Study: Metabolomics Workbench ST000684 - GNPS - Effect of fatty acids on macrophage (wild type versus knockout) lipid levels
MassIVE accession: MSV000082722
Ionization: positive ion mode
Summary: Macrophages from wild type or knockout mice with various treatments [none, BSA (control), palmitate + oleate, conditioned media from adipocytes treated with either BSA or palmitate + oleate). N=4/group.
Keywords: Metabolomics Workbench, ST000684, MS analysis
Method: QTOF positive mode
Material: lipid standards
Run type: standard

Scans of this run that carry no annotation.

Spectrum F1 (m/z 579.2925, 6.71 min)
strong (>30%): 301.1399
medium (5-30%): 579.2949

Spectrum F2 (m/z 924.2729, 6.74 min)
strong (>30%): 355.0699 371.1010 429.0889 924.2693
medium (5-30%): 281.0504 341.0177 445.1198 503.1078 519.1376 889.2332
weak (<5%): 221.0830 223.0626 266.9982 297.0820 415.0367 651.1443

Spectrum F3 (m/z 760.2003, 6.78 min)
strong (>30%): 355.0701 371.1020 760.1959
medium (5-30%): 266.9988 281.0514 429.0926 445.1223
weak (<5%): 184.0731 207.0318 223.0613 297.0865 341.0216

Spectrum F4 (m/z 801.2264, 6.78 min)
strong (>30%): 801.2260
medium (5-30%): 59.0644
weak (<5%): 391.2850 393.2810 413.2574 625.5171

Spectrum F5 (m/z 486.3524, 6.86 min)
strong (>30%): 88.1130 469.3937
medium (5-30%): 59.0625 199.0891 253.2897 301.1468 353.3029 433.3767 451.4538 469.4305

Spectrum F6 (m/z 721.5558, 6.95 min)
strong (>30%): 662.4878 721.5611
weak (<5%): 451.2205

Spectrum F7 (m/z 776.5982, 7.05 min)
strong (>30%): 768.6066 776.5898
medium (5-30%): 579.5367 601.5139 709.5350 716.4553 725.5070 769.6080
weak (<5%): 439.2836 591.3630 726.5446

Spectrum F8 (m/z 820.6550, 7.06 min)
strong (>30%): 762.6024
medium (5-30%): 184.0725 820.6547

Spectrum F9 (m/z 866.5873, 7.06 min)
strong (>30%): 784.5813 866.5798
medium (5-30%): 601.5122 725.5013

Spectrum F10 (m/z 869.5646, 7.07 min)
strong (>30%): 784.5814 869.5606
medium (5-30%): 725.5080
weak (<5%): 601.5223

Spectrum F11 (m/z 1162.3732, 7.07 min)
strong (>30%): 610.5859 611.5872 1162.3763
weak (<5%): 59.0624 784.5778

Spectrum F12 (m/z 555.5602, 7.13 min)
strong (>30%): 537.5355
medium (5-30%): 264.2694 265.2713 266.2747 267.2764 519.5240 535.5271

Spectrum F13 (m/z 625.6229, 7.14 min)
strong (>30%): 534.5220 625.6297
medium (5-30%): 74.0975 264.2704 516.5237 552.5398
weak (<5%): 282.2734

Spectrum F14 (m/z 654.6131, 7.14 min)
strong (>30%): 102.1290 264.2695 534.5262 535.5325 552.5356
medium (5-30%): 103.0885 103.1314 265.2740 270.2751 282.2816 504.5105 516.4986 516.5284 517.5071 517.5333 535.5573 553.5204 553.5448 553.5657 637.3200
weak (<5%): 636.5471

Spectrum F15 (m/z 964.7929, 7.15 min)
strong (>30%): 574.5188 964.7982
medium (5-30%): 413.2673

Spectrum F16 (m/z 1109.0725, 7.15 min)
strong (>30%): 557.5440 1109.0765
medium (5-30%): 558.5414

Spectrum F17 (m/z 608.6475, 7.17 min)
strong (>30%): 149.0235 205.0852 279.1616 313.1410 330.1632 591.3681
medium (5-30%): 59.0613 91.0559 133.0830 221.1308 239.0699 282.2762 313.1613 337.2738 338.1942

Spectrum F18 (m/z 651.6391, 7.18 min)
strong (>30%): 264.2662 534.5270 552.5364 651.6420
medium (5-30%): 516.5139
weak (<5%): 335.2475

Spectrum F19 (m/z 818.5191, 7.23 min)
strong (>30%): 758.4993 818.5231
medium (5-30%): 715.4541
weak (<5%): 445.2015

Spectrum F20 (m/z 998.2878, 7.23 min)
strong (>30%): 371.1019 998.2910
medium (5-30%): 281.0510 341.0187 355.0706 429.0897 445.1208 503.1080 963.2551
weak (<5%): 221.0835 223.0628 266.9989 297.0822 415.0363 519.1387 741.1989

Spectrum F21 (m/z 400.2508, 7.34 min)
strong (>30%): 88.1121 400.2490
medium (5-30%): 102.1299 340.3551
weak (<5%): 59.0602 210.9491 300.1709

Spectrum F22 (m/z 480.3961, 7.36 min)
strong (>30%): 88.1125 480.3929
medium (5-30%): 89.1159 167.9910 463.3947
weak (<5%): 149.0249 164.0977 392.2823 439.3198 462.2338 462.2557

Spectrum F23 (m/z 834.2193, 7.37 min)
strong (>30%): 834.2189
medium (5-30%): 281.0523 341.0172 355.0692 371.1001 429.0868 445.1193
weak (<5%): 223.0629 266.9999 297.0812 447.1009

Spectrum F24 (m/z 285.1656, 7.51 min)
strong (>30%): 285.1688
medium (5-30%): 88.1113 155.0296 181.0125 226.9954 229.0981 229.1108
weak (<5%): 59.0613 137.0947 142.0888 159.0763 164.9978 165.9755 173.0212 173.0428 225.0655

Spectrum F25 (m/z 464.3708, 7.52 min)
strong (>30%): 74.0973
medium (5-30%): 88.1121 102.1225 171.1417 301.1392 382.4146 429.1058 447.3379 447.3797

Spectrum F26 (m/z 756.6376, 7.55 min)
strong (>30%): 483.3664 756.6292
medium (5-30%): 227.1242 551.4996 565.5250 721.5920 721.6168
weak (<5%): 157.0820 171.0958 239.2401 365.1355 469.3426 511.3823 551.5330 593.5403 715.4720 717.8047 721.5692 739.6207

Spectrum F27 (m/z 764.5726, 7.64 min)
strong (>30%): 579.5350 764.5703
medium (5-30%): 102.1277
weak (<5%): 663.4614

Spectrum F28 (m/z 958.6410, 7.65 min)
strong (>30%): 663.4525
medium (5-30%): 551.3253 607.3917 680.4788 958.6385

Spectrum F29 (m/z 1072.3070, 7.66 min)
strong (>30%): 1072.3076
medium (5-30%): 281.0510 341.0172 355.0699 371.1012 429.0885 445.1200 503.1064 1037.2726
weak (<5%): 221.0836 223.0631 266.9984 297.0819 415.0346 519.1379 577.1279 815.2150 1021.2351

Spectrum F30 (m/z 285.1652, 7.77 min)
strong (>30%): 285.1672
medium (5-30%): 155.0301 165.0018 181.0154 225.0570 229.1067
weak (<5%): 59.0624 88.1124 100.0367 102.1255 142.0831 173.0354 200.9661 201.1189 221.1809 226.9980 243.1428 267.1950
